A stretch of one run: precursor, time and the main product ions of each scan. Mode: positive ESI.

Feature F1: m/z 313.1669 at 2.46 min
#mz|RelativeIntensity (%)
149.058|100.0
105.032|49.6
102.090|31.7
251.139|26.8
269.147|12.4
150.062|9.7
233.126|8.1
295.165|7.3
128.105|5.5
115.037|5.2
140.058|5.1
123.111|4.9
106.038|4.8
252.142|4.8
84.082|3.9

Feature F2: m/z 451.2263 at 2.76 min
#mz|RelativeIntensity (%)
391.193|100.0
241.140|17.3
392.194|13.8
251.121|4.8
209.075|4.7
283.151|4.6
393.192|4.6
233.067|4.6
267.122|4.6

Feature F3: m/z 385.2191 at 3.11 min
#mz|RelativeIntensity (%)
385.218|100.0
213.042|45.8
231.053|29.8
195.031|18.8
249.063|11.1
383.202|7.5
323.217|7.0
367.205|5.1
321.202|2.6
175.026|2.5
232.058|2.1
305.209|2.1
211.094|1.9
153.022|1.8
251.121|1.8
183.031|1.7
214.043|1.5
171.034|1.5

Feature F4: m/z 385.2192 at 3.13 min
#mz|RelativeIntensity (%)
385.220|100.0
383.202|14.9
323.217|8.2
367.212|6.1
365.174|3.2
321.206|2.4
347.162|2.1
323.163|1.8
139.048|1.7
366.179|1.7
209.107|1.6
277.152|1.4

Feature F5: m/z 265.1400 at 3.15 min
#mz|RelativeIntensity (%)
265.138|100.0
207.099|87.9
249.139|48.1
109.064|46.3
129.027|27.1
145.103|23.8

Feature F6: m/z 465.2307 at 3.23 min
#mz|RelativeIntensity (%)
465.231|100.0
393.212|12.6
249.073|5.7
407.192|4.1
375.209|4.1
209.113|4.0
463.251|3.9
251.129|3.6
449.258|3.6

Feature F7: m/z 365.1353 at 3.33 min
#mz|RelativeIntensity (%)
139.049|100.0
365.135|77.5
178.999|54.9
349.176|45.7
160.990|44.9
331.167|33.9
121.039|30.9
123.081|25.0
95.084|24.3
125.095|24.3
121.101|21.8
151.075|21.6
309.205|20.9
177.064|19.5
109.100|19.1
336.163|18.9
197.014|17.9
363.177|17.6

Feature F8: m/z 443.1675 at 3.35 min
#mz|RelativeIntensity (%)
443.166|100.0
203.064|17.2
441.241|10.2
233.072|9.1
249.109|7.1
215.058|5.7
197.011|5.2
215.022|5.1
293.061|5.0
100.040|4.1
160.990|4.1
189.089|4.1
283.134|4.0
426.175|3.9
262.113|3.8
215.095|3.8
303.070|3.7

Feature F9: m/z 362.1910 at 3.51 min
#mz|RelativeIntensity (%)
362.188|100.0
105.032|12.2
360.187|9.1
105.069|8.6
344.231|8.4
277.098|7.9
295.189|7.8
171.060|7.5
121.064|7.2
121.103|6.7
155.102|6.7
97.062|6.6
307.150|6.1
167.069|6.0

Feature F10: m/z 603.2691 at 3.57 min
#mz|RelativeIntensity (%)
415.164|100.0
227.058|40.4
245.069|39.7
263.079|23.7
416.166|21.0
246.072|4.9
228.062|4.5
417.168|4.4
433.174|2.6
264.084|2.6
209.048|1.9
419.157|1.0

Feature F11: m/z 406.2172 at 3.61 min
#mz|RelativeIntensity (%)
406.218|100.0
339.213|3.9
403.704|3.7
403.211|2.4
277.091|2.3
139.050|2.2
404.208|2.2
239.136|1.9
181.049|1.8
89.054|1.7
329.143|1.7
389.203|1.7
390.233|1.7
335.127|1.7
340.214|1.7
285.127|1.6
211.064|1.6
349.166|1.6

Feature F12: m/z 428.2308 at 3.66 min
#mz|RelativeIntensity (%)
428.230|100.0
385.189|30.9
425.256|12.2
349.170|6.8
391.208|6.1
211.062|5.3
196.085|4.3
425.725|3.9
409.226|3.6
367.179|2.7
241.111|2.7
287.112|2.6
276.102|2.6
426.266|2.6
105.034|2.5
225.088|2.5
323.149|2.5
425.185|2.4

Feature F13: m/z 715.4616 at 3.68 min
#mz|RelativeIntensity (%)
369.224|100.0
367.208|24.1
370.227|21.4
371.231|5.1
368.212|4.6
385.190|4.3
295.188|1.9
443.163|1.4
401.158|1.4
386.194|1.3
279.159|1.2
283.152|1.2
293.209|1.2
366.194|1.1
337.198|1.0
429.156|1.0

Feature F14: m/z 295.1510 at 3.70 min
#mz|RelativeIntensity (%)
237.090|100.0
223.074|99.2
211.074|89.0
279.135|47.3
219.081|45.2
295.151|42.7
199.074|41.1
195.080|27.6
224.078|22.0
238.095|21.0
233.097|20.9
107.048|19.7
105.069|19.6
209.096|19.2
251.105|18.0
261.125|17.9
197.059|17.4
95.085|17.0

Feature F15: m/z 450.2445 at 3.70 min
#mz|RelativeIntensity (%)
450.244|100.0
447.240|7.4
448.248|5.6
177.111|5.3
347.153|3.7
385.192|3.4
447.199|3.2
89.057|2.7
430.237|2.5
267.153|2.5
435.269|2.5
237.143|2.4
233.082|2.3
179.111|2.2
431.223|2.0

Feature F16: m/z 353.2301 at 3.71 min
#mz|RelativeIntensity (%)
353.230|100.0
351.177|76.0
351.214|27.5
335.220|22.2
237.095|11.4
98.974|9.0
335.184|8.4
139.051|8.0
119.045|6.5
279.135|6.2
229.071|6.0
195.064|5.9
259.088|5.7
169.051|5.5

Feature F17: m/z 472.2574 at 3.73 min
#mz|RelativeIntensity (%)
472.256|100.0
385.190|50.8
149.059|48.2
265.016|22.1
261.109|21.0
233.077|20.1
265.140|15.1
283.023|14.7
105.033|10.1
230.068|10.0
386.192|8.2
239.001|8.2
263.124|7.8
220.990|7.6
182.972|5.5
279.137|5.4
469.257|5.4
150.063|4.9

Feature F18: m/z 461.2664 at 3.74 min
#mz|RelativeIntensity (%)
105.033|100.0
233.077|56.1
211.033|30.3
229.045|23.8
267.055|22.5
273.071|21.6
255.061|20.3
253.175|15.6
160.989|14.2
149.058|13.1
179.001|11.6
234.080|11.3
253.141|10.7
251.162|10.6
139.049|10.4
249.046|10.0
145.015|8.1
123.081|6.0

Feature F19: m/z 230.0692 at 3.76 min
#mz|RelativeIntensity (%)
160.990|100.0
105.033|75.4
179.001|64.2
197.011|38.7
149.058|23.0
147.982|14.0
215.022|12.6
145.016|10.1
77.038|9.4
165.993|8.9
161.993|8.3
100.990|5.4
106.037|4.8
117.000|4.8
180.003|4.3
150.062|3.4
184.004|3.4
164.983|3.1

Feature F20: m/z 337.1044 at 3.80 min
#mz|RelativeIntensity (%)
335.183|100.0
337.104|46.3
160.989|21.8
308.192|13.1
319.183|12.0
290.187|11.5
131.088|11.4
149.058|8.0
149.096|8.0
227.089|7.9
107.049|7.9
229.085|7.6
335.113|7.3
79.054|6.9
178.999|6.8
235.095|6.8

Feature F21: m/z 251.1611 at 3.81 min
#mz|RelativeIntensity (%)
251.161|100.0
119.084|10.2
131.084|9.2
145.061|6.2
160.991|5.0
181.052|5.0
107.084|4.5
105.068|4.0
81.070|3.9
159.054|3.7
120.997|3.6
91.051|3.5
105.033|3.5
128.062|3.5
211.066|3.5

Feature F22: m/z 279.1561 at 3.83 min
#mz|RelativeIntensity (%)
279.155|100.0
107.048|16.0
81.068|14.2
91.053|13.3
95.084|13.2
211.076|12.7
131.086|10.6
237.090|9.6
225.090|9.4
79.055|9.3
145.101|9.2
277.142|9.1
125.059|8.1
277.103|7.8
105.068|7.8
129.070|7.6
139.111|7.2
135.116|7.1

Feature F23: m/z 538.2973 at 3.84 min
#mz|RelativeIntensity (%)
538.297|100.0
279.156|64.1
280.160|13.0
385.190|5.0
337.105|4.4
535.288|4.0
281.164|2.5
386.195|1.2
283.146|1.2
535.785|1.2
383.176|1.0
233.075|0.9
536.288|0.8
235.164|0.8
151.037|0.8
285.097|0.8
89.058|0.7

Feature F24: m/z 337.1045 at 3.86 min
#mz|RelativeIntensity (%)
335.182|100.0
337.104|33.4
249.148|10.2
99.044|6.1
109.063|5.4
137.059|5.2
181.048|5.1
175.086|4.0
143.084|3.8
203.070|3.7
160.993|3.6
195.031|3.6

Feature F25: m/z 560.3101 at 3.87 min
#mz|RelativeIntensity (%)
560.310|100.0
333.062|11.8
337.104|4.4
305.135|4.2
385.186|3.7
279.155|1.7
334.064|1.6
306.139|1.3
557.300|1.3
307.155|1.2
386.190|1.2
249.144|1.1
251.161|1.1
307.192|1.1
309.166|0.9
305.173|0.8
167.067|0.8
558.302|0.7

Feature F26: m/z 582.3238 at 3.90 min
#mz|RelativeIntensity (%)
582.323|100.0
277.104|12.4
277.139|4.8
333.060|4.0
579.315|2.6
355.046|2.1
265.140|2.0
325.198|1.9
355.124|1.8
337.106|1.5
279.154|1.5
323.217|1.3
311.083|1.3
323.181|1.0
580.342|1.0
323.147|1.0
124.043|1.0
324.223|0.9

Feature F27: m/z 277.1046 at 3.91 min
#mz|RelativeIntensity (%)
277.103|100.0
107.049|12.2
95.084|9.6
145.101|7.3
133.064|6.7
105.070|6.4
79.053|5.6
173.049|4.3
131.082|3.9
117.070|3.8
93.068|3.8
146.102|3.8
135.079|3.4
119.087|3.4
161.096|3.3
161.135|3.3
163.111|3.3

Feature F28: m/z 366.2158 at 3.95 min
#mz|RelativeIntensity (%)
207.069|100.0
351.214|60.5
225.079|54.9
307.159|48.8
307.226|42.8
325.165|39.9
349.196|29.4
349.172|27.0
364.214|25.3
347.183|25.1
251.123|24.8
211.063|23.4
167.038|23.1
95.084|22.4
83.084|20.8
151.076|20.7
147.113|20.6
131.084|19.9

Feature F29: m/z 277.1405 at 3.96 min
#mz|RelativeIntensity (%)
277.142|100.0
179.130|64.2
131.084|47.3
136.075|45.7
192.139|36.5
95.084|24.9
91.054|21.2
81.068|19.0
122.060|18.8
123.067|17.5
117.067|17.2
107.084|16.5
260.202|16.5
105.070|16.1
84.958|15.3
159.118|13.2
133.097|12.6
275.160|11.1

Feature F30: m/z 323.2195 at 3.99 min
#mz|RelativeIntensity (%)
323.219|100.0
321.202|55.1
321.167|20.9
105.033|11.5
147.081|9.7
305.175|9.6
107.087|9.5
135.075|9.0
123.079|8.8
306.209|8.7
321.138|8.2
79.054|7.5
95.082|7.3
123.039|6.8
105.068|6.6
136.085|6.5
129.067|6.4
159.076|6.4

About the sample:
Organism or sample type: Homo sapiens
Instrument: maXis
This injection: clinical group: pregnant; treatment: before probiotic supplement; method: C18 RP-UHPLC, positive, Bruker maXis Impact; material: rectal swab
Study: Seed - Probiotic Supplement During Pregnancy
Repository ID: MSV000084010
